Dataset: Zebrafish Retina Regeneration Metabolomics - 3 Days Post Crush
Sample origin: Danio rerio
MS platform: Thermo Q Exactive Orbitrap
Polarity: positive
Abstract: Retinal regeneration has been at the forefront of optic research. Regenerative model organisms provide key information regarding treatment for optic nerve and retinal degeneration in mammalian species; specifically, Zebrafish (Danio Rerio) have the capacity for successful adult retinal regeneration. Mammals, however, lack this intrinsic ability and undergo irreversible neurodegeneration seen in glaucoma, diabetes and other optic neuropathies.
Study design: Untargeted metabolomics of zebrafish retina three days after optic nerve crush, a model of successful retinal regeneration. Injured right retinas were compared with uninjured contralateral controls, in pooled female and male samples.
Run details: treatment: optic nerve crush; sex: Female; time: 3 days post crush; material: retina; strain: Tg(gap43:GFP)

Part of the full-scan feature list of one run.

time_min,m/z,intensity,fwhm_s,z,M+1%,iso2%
5.24,204.087,4.4e6,7,1,9,-
5.26,218.028,2.5e7,5,1,6,-
5.26,122.071,1.7e7,3,-,-,-
5.26,244.079,8.7e6,6,1,8,-
5.26,333.161,5.2e6,5,1,8,-
5.26,186.112,4.8e6,5,1,10,-
5.28,144.048,2.2e7,3,-,-,-
5.28,325.132,4.6e6,4,1,13,6
5.30,234.002,9.7e6,5,1,6,7
5.30,260.053,5.5e6,4,1,7,8
5.31,265.111,9.7e8,5,1,13,4
5.31,122.071,2.8e8,5,1,0,-
5.31,144.048,8.9e7,3,1,6,3
5.31,123.075,1.8e7,3,1,3,-
5.31,266.109,1.2e7,5,1,12,47
5.31,266.111,4.6e6,5,1,31,5
5.33,218.139,3.2e7,6,1,12,1
5.37,122.925,1.1e7,3,-,-,-
5.37,206.886,6.2e6,4,-,-,-
5.40,290.847,7.3e6,6,1,3,28
5.40,114.092,5.2e6,3,-,-,-
5.42,206.886,7.7e6,8,1,2,23
5.45,122.925,2.4e7,5,1,1,-
5.51,138.102,8.6e7,5,1,0,-
5.51,139.106,6.3e6,5,1,4,-
5.54,255.097,5.5e7,7,1,12,1
5.54,123.055,3.6e7,5,1,6,-
5.59,114.092,7.0e6,19,-,-,-
5.59,217.107,5.0e6,19,-,-,-
5.66,132.102,8.7e6,4,1,6,-
5.68,144.102,1.9e7,4,1,9,-
5.68,156.042,4.8e6,7,-,-,-
5.70,118.086,9.8e8,3,1,8,1
5.72,140.068,3.8e8,4,1,0,-
5.72,90.977,5.1e6,4,-,-,-
5.73,118.086,1.6e9,3,1,0,-
5.73,257.147,3.0e7,5,1,10,-
5.73,119.083,5.9e6,7,1,6,-
5.73,235.165,3.9e6,5,1,9,-
5.75,118.086,1.6e9,4,1,0,-
5.75,141.071,2.2e7,7,1,3,-
5.75,287.064,3.8e6,6,1,6,6
5.77,140.068,4.4e8,5,1,0,-
5.77,126.022,1.1e8,6,-,-,-
5.79,160.133,5.0e7,3,-,-,-
5.80,169.986,9.9e7,10,1,2,4
5.80,104.071,4.6e7,4,1,9,-
5.80,305.960,2.8e7,9,1,5,4
5.80,226.951,2.4e7,7,1,3,1
5.80,90.977,1.7e7,6,1,1,-
5.80,237.973,1.5e7,10,1,4,5
5.80,384.969,1.2e7,9,1,4,10
5.80,158.964,1.1e7,7,-,-,-
5.80,316.982,1.1e7,10,1,5,9
5.80,452.957,6.4e6,9,1,7,11
5.80,373.948,5.0e6,7,1,7,5
5.82,118.086,7.2e8,3,1,5,-
5.82,160.034,5.0e6,8,1,6,-
5.84,126.022,1.7e8,5,1,2,4
5.84,148.004,5.0e7,8,1,2,4
5.84,116.071,3.6e7,9,1,5,-
5.84,148.034,1.6e7,7,1,5,-
5.84,203.139,9.2e6,7,1,7,-
5.86,104.071,1.2e8,7,1,3,-
5.86,87.045,2.6e7,6,1,5,-
5.86,86.061,1.8e7,6,1,6,-
5.86,463.979,5.6e6,9,1,5,15
5.86,531.966,5.1e6,10,1,9,13
5.86,171.113,3.5e6,7,1,12,-
5.87,204.123,6.5e8,7,1,0,1
5.87,160.133,2.4e8,4,1,0,-
5.87,118.086,2.0e8,4,-,-,-
5.87,205.126,6.3e7,7,1,4,1
5.87,161.136,2.0e7,6,1,4,-
5.87,105.074,5.2e6,4,1,9,-
5.87,295.031,4.4e6,7,-,-,-
5.87,363.018,4.3e6,7,1,9,-
5.89,226.105,1.6e7,7,1,9,-
5.89,284.009,4.0e6,8,1,8,-
5.89,167.031,3.6e6,8,1,9,-
5.91,118.086,1.1e8,3,-,-,-
5.91,114.092,7.9e6,10,-,-,-
5.93,138.103,1.3e7,3,-,-,-
5.93,122.081,8.4e6,7,1,4,-
5.93,162.112,3.5e6,6,1,6,-
5.94,248.149,2.7e7,6,1,12,1
5.94,124.087,4.0e6,13,1,9,-
5.98,138.103,3.1e7,5,-,-,-
6.05,130.086,3.7e6,5,1,6,-
6.06,228.098,1.9e7,5,1,10,1
6.06,250.080,3.5e6,5,1,10,-
6.08,138.102,4.7e7,12,1,0,-
6.15,114.092,8.5e6,18,-,-,-
6.15,170.033,6.6e6,4,-,-,-
6.15,217.107,6.5e6,25,-,-,-
6.15,157.097,3.9e6,4,-,-,-
6.15,276.144,3.8e6,5,1,12,-
6.15,122.097,3.7e6,41,-,-,-
6.17,154.059,4.1e7,7,-,-,-
6.17,147.121,2.8e7,7,1,3,-
6.17,136.048,1.2e7,9,1,4,-
6.19,132.077,2.9e9,3,1,0,-
6.20,146.117,3.4e8,6,1,0,-
6.20,263.146,1.7e8,6,1,8,1
6.20,133.080,1.3e8,5,1,1,1
6.20,90.055,4.3e7,7,1,3,-
6.20,133.074,3.3e7,6,1,4,-
6.20,525.285,1.3e7,5,1,16,-
6.20,114.066,8.7e6,7,1,4,-
6.20,264.143,3.5e6,6,1,11,-
6.20,394.215,3.5e6,5,1,16,-
6.22,132.077,3.2e9,5,1,0,-
6.24,285.128,2.1e7,7,1,8,-
6.24,236.149,5.4e6,6,-,-,-
6.24,416.197,4.9e6,7,-,-,-
6.27,139.098,1.2e7,7,1,8,-
6.31,198.087,8.8e8,4,1,0,1
6.31,220.069,4.5e7,4,1,8,1
6.31,180.077,1.1e7,6,1,7,-
6.31,152.082,9.6e6,5,1,7,-
6.33,199.091,7.9e7,6,1,3,1
6.33,110.072,1.7e7,3,1,6,-
6.33,245.113,1.7e7,4,1,11,-
6.33,126.103,9.2e6,13,1,8,-
6.33,417.149,6.4e6,5,1,18,-
6.33,236.043,5.1e6,6,1,11,9
6.36,162.112,5.7e7,4,-,-,-
6.36,215.139,4.7e6,6,1,11,-
6.36,141.066,3.8e6,6,1,7,-
6.38,217.107,5.6e6,10,-,-,-
6.38,197.090,4.1e6,6,-,-,-
6.40,163.116,4.4e7,4,1,8,-
6.40,120.066,1.7e7,5,-,-,-
6.40,289.139,1.6e7,5,1,12,-
6.43,162.112,6.2e8,4,1,0,1
6.43,175.108,3.2e7,7,1,7,1
6.43,247.058,5.7e6,4,-,-,-
6.43,269.039,4.2e6,4,-,-,-
6.45,163.116,4.6e7,6,1,7,1
6.45,212.103,2.6e7,5,1,10,-
6.45,120.066,2.2e7,5,1,5,-
6.45,217.107,5.8e6,8,-,-,-
6.45,76.040,4.7e6,5,-,-,-
6.45,156.964,3.8e6,5,-,-,-
6.47,129.066,2.5e7,5,1,6,-
6.47,189.123,1.4e7,4,1,9,1
6.47,184.073,3.9e6,7,1,5,-
6.48,176.092,5.3e7,4,1,7,-
6.48,161.092,7.8e6,4,1,6,-
6.48,246.145,4.1e6,5,-,-,-
6.50,365.105,4.2e7,4,1,12,2
6.50,146.117,1.7e7,7,1,7,-
6.50,707.221,7.5e6,4,1,26,-
6.50,360.150,6.6e6,5,1,15,-
6.50,162.076,5.7e6,4,-,-,-
6.50,418.155,4.7e6,4,1,15,-
6.50,325.113,3.6e6,5,1,14,-
6.54,262.128,5.7e6,6,1,14,-
6.55,212.103,8.7e8,6,1,10,1
6.55,213.100,9.8e6,5,1,10,-
6.55,234.085,4.2e6,4,-,-,-
6.57,147.076,1.2e8,3,-,-,-
6.57,130.050,7.0e7,3,-,-,-
6.59,170.117,3.6e6,6,1,9,-
6.61,191.102,7.8e6,12,1,8,-
6.61,360.150,6.2e6,5,-,-,-
6.61,175.108,5.5e6,5,-,-,-
6.61,122.097,3.6e6,8,-,-,-
6.62,365.105,3.0e7,6,1,13,2
6.62,109.060,1.4e7,3,-,-,-
6.62,707.221,7.2e6,5,1,28,6
6.62,217.107,5.6e6,5,-,-,-
6.64,147.076,4.3e8,8,1,0,1
6.64,130.050,2.7e8,5,1,0,1
6.64,148.080,2.4e7,9,1,3,-
6.64,131.053,1.3e7,9,1,2,-
6.64,84.045,8.0e6,7,1,5,-
6.64,151.048,7.5e6,5,-,-,-
6.64,101.071,6.3e6,7,1,5,-
6.66,229.155,9.1e6,6,1,13,-
6.66,264.119,8.2e6,5,1,9,-
6.66,385.128,4.0e6,9,1,14,5
6.66,106.050,3.5e6,7,-,-,-
6.68,144.102,9.8e6,6,1,7,-
6.69,169.058,8.8e7,5,1,5,1
6.69,191.040,5.6e6,8,1,6,-
6.71,151.048,1.2e7,6,1,6,-
6.71,152.032,1.0e7,8,1,7,-
6.71,185.032,4.9e6,8,1,7,8
6.71,122.097,3.5e6,39,-,-,-
6.75,155.081,4.9e6,5,1,7,-
6.76,148.060,7.5e6,4,-,-,-
6.80,192.024,4.2e6,5,-,-,-
6.80,434.126,3.5e6,7,1,16,-
6.82,198.085,2.7e7,5,1,6,1
6.82,149.064,1.9e7,6,1,14,1
6.82,132.077,1.8e7,13,-,-,-
6.82,102.055,1.7e7,6,1,5,-
6.82,170.042,1.4e7,4,1,5,-
6.82,84.045,1.0e7,6,1,5,-
6.82,155.043,3.9e6,6,1,5,-
6.83,176.103,8.7e7,4,1,6,1
6.83,159.076,5.3e7,5,1,6,1
6.83,166.053,5.5e6,8,1,7,5
6.83,133.061,4.4e6,13,1,5,-
6.85,185.165,4.8e7,7,1,10,1
6.85,238.045,1.8e7,5,1,5,-
6.85,184.073,1.0e7,9,1,6,-
6.87,216.063,2.4e7,4,1,6,1
6.87,241.154,5.8e6,7,1,13,-
6.92,202.064,8.6e7,8,1,0,4
6.92,264.119,1.1e7,4,1,9,-
6.92,203.068,6.3e6,8,1,3,4
6.94,198.089,3.4e7,6,1,6,1
6.94,226.118,9.9e6,6,1,10,-
6.94,401.106,6.2e6,9,1,14,10
6.95,348.070,2.6e7,13,1,11,1
7.01,365.139,1.1e7,6,1,15,4
7.02,330.073,1.1e7,7,1,10,4
7.04,308.091,6.9e7,8,1,11,4
7.04,132.077,1.0e7,13,-,-,-
7.04,290.134,7.0e6,7,1,11,2
7.04,231.170,4.0e6,7,1,13,-
7.09,114.092,7.4e6,8,-,-,-
7.13,258.110,5.7e6,6,1,8,-
7.15,349.054,4.4e6,10,1,11,-
7.23,351.176,4.3e6,8,1,16,-
7.25,132.077,6.9e6,9,-,-,-
7.32,258.110,7.5e8,6,1,9,1
7.32,280.092,1.7e7,5,1,8,1
7.32,104.107,8.3e6,5,1,6,-
7.32,515.212,7.5e6,4,1,17,-
7.34,114.092,7.9e6,12,-,-,-
7.44,184.073,1.6e7,5,1,5,2
7.44,203.150,1.0e7,4,1,9,-
7.44,527.158,9.6e6,10,1,20,-
7.46,130.050,4.0e6,18,1,6,-
7.48,522.202,9.5e6,9,1,20,4
7.48,325.112,7.3e6,8,1,13,2
7.48,348.070,5.4e6,10,1,11,1
7.48,148.060,5.4e6,17,1,6,-
7.48,85.029,4.6e6,8,1,5,-
7.48,147.076,4.6e6,18,1,5,-
7.48,127.039,4.0e6,8,1,6,-
7.48,97.029,4.0e6,8,1,7,-
7.48,145.049,3.5e6,9,1,7,-
7.50,275.052,8.6e6,4,1,7,-
7.53,364.065,8.4e6,12,1,11,1
7.64,134.045,3.7e6,12,1,5,-
7.71,114.092,8.0e6,10,-,-,-
7.74,181.139,3.3e8,16,1,0,-
7.74,175.119,7.8e7,16,1,6,-
7.74,180.136,1.6e7,16,-,-,-
7.74,182.136,4.5e6,16,-,-,-
7.77,161.128,2.1e7,8,1,0,-
7.79,143.118,3.6e6,7,1,7,-
7.84,217.107,6.2e6,76,-,-,-
7.86,156.077,5.7e6,7,-,-,-
7.91,147.113,1.6e7,3,1,1,-
7.93,161.128,1.6e7,4,-,-,-
7.93,130.086,1.3e7,4,1,6,-
7.93,156.077,1.3e7,4,-,-,-
7.97,147.113,3.7e7,9,1,0,-
7.97,116.071,5.1e6,3,1,8,-
7.98,161.128,2.8e7,5,1,8,-
7.98,156.077,1.9e7,3,-,-,-
7.98,130.086,1.3e7,8,1,6,-
7.98,144.102,4.2e6,5,1,7,-
8.00,116.071,7.2e6,6,1,5,-
8.00,133.097,7.0e6,8,1,6,-
8.00,246.156,3.8e6,7,1,11,-
8.02,184.073,9.0e6,9,1,5,14
8.02,110.072,3.9e6,6,-,-,-
8.02,204.087,3.4e6,5,1,8,-
8.05,175.144,4.0e6,9,1,9,-
8.09,157.080,1.6e7,4,-,-,-
8.11,110.072,2.1e7,3,-,-,-
8.11,229.058,3.8e6,7,1,5,-
8.12,243.074,4.6e6,16,1,7,2
8.18,184.073,1.4e7,5,1,6,-
8.21,110.072,2.8e7,4,1,5,-
8.25,156.077,3.3e8,12,1,7,-
8.25,110.072,3.1e7,5,1,5,-
8.25,114.092,7.8e6,26,-,-,-
8.25,217.107,6.1e6,23,-,-,-
8.25,157.074,3.5e6,20,1,7,-
8.28,241.129,8.2e6,7,1,11,-
8.30,156.077,3.1e8,9,1,7,-
8.32,170.092,1.2e7,10,1,8,1
8.33,110.072,2.7e7,7,-,-,-
8.35,114.092,8.0e6,6,-,-,-
8.37,110.072,2.9e7,9,-,-,-
8.37,178.059,5.4e6,13,1,6,-
8.40,128.019,6.4e6,3,1,6,24
8.44,128.019,1.2e7,8,1,3,13
8.46,151.035,1.7e7,7,1,5,14
8.49,110.009,1.4e7,6,-,-,-
8.56,179.128,5.6e6,12,2,18,-
8.61,114.092,7.4e6,7,-,-,-
8.63,217.107,5.9e6,5,-,-,-
8.63,189.160,3.8e6,20,1,10,2
8.66,110.072,1.8e7,14,-,-,-
8.66,323.128,1.8e7,26,1,14,5
8.66,157.080,1.3e7,10,-,-,-
8.70,178.059,4.9e6,22,-,-,-
8.72,156.077,2.0e8,14,1,0,-
8.72,157.080,1.3e7,6,-,-,-
8.73,114.092,7.8e6,5,-,-,-
8.73,217.107,5.9e6,15,-,-,-
8.80,156.077,1.8e8,5,-,-,-
8.80,110.072,1.6e7,7,-,-,-
8.87,110.072,1.2e7,15,-,-,-
8.89,156.077,1.3e8,6,-,-,-
8.89,114.092,7.6e6,14,-,-,-
8.98,157.080,6.3e6,8,-,-,-
9.00,114.092,7.5e6,21,-,-,-
9.07,217.107,5.6e6,13,-,-,-
9.07,184.073,4.4e6,13,1,5,-
9.07,613.159,3.8e6,6,1,20,8
9.12,125.986,4.0e6,12,-,-,-
9.29,125.986,1.0e7,29,1,3,1
9.35,217.107,5.1e6,8,-,-,-
9.50,217.107,5.4e6,23,-,-,-
9.66,125.986,5.3e6,20,-,-,-
9.73,156.077,3.4e6,7,-,-,-
9.83,114.092,6.7e6,4,-,-,-
9.97,156.077,4.2e6,27,-,-,-
9.99,217.107,5.4e6,22,-,-,-
10.03,190.144,4.8e6,300,-,-,-
10.10,206.055,4.4e6,16,-,-,-
10.15,184.073,3.7e7,51,1,5,1
10.17,206.055,4.8e6,19,1,5,-
10.43,217.107,5.4e6,19,-,-,-
10.62,114.092,6.9e6,4,-,-,-
10.62,217.107,5.3e6,4,-,-,-
10.71,217.107,5.4e6,6,-,-,-
10.78,217.107,5.5e6,8,-,-,-
11.02,217.107,5.3e6,14,-,-,-
11.14,114.092,7.1e6,3,-,-,-
11.33,217.107,5.4e6,22,-,-,-
11.37,122.097,3.7e6,15,-,-,-
11.42,114.092,7.9e6,10,-,-,-
11.42,122.097,3.6e6,6,-,-,-
11.44,84.081,4.1e6,3,-,-,-
11.49,114.092,7.8e6,6,-,-,-
11.53,84.081,6.3e6,4,-,-,-
11.58,217.107,5.4e6,7,-,-,-
11.63,114.092,8.5e6,6,-,-,-
11.65,84.081,1.0e7,4,1,5,-
11.70,217.107,5.7e6,7,-,-,-
11.74,114.092,9.3e6,7,-,-,-
11.74,135.102,3.6e6,8,-,-,-
11.79,114.092,9.5e6,7,-,-,-
11.79,217.107,5.8e6,8,-,-,-
11.91,217.107,5.9e6,5,-,-,-
12.01,114.092,9.3e6,4,-,-,-
12.01,217.107,5.8e6,5,-,-,-
12.19,217.107,5.5e6,7,-,-,-
12.31,114.092,9.3e6,21,-,-,-
12.35,217.107,5.6e6,10,-,-,-
12.36,135.102,3.9e6,47,-,-,-
12.49,217.107,5.6e6,5,-,-,-
12.54,217.107,5.8e6,5,-,-,-
12.61,114.092,9.4e6,26,-,-,-
12.66,135.102,3.8e6,9,-,-,-
12.75,217.107,5.9e6,24,-,-,-
12.80,114.092,9.2e6,9,-,-,-
12.96,135.101,3.7e6,15,-,-,-
12.97,108.081,4.2e6,5,-,-,-
12.97,122.097,3.6e6,6,-,-,-
13.01,108.081,4.2e6,5,-,-,-
13.10,108.081,4.5e6,5,-,-,-
13.10,122.097,4.0e6,7,-,-,-
13.11,217.107,5.9e6,8,-,-,-
13.11,135.102,3.7e6,6,-,-,-
13.18,217.107,5.7e6,5,-,-,-
13.24,135.102,3.8e6,14,-,-,-
13.27,114.092,9.5e6,25,-,-,-
13.27,108.081,4.9e6,15,-,-,-
13.43,130.159,3.8e6,20,-,-,-
13.50,122.097,8.8e6,29,-,-,-
13.57,114.092,9.5e6,17,-,-,-
13.67,114.092,9.5e6,15,-,-,-
13.72,114.092,9.4e6,6,-,-,-
13.74,122.097,1.6e7,14,-,-,-
13.74,108.081,5.0e6,6,-,-,-
13.76,217.107,5.7e6,17,-,-,-
13.81,130.159,4.2e6,15,-,-,-
13.86,122.097,2.1e7,4,-,-,-
13.90,122.097,2.7e7,4,-,-,-
13.92,130.159,4.1e6,5,-,-,-
13.97,122.097,3.3e7,5,-,-,-
14.02,122.097,3.6e7,4,-,-,-
14.02,108.081,5.0e6,6,-,-,-
14.04,114.092,9.6e6,5,-,-,-
14.06,122.097,3.7e7,3,1,9,-
14.11,122.097,3.9e7,5,1,9,-
14.14,114.092,9.8e6,5,-,-,-
14.16,122.097,4.2e7,5,-,-,-
14.21,114.092,9.8e6,17,-,-,-
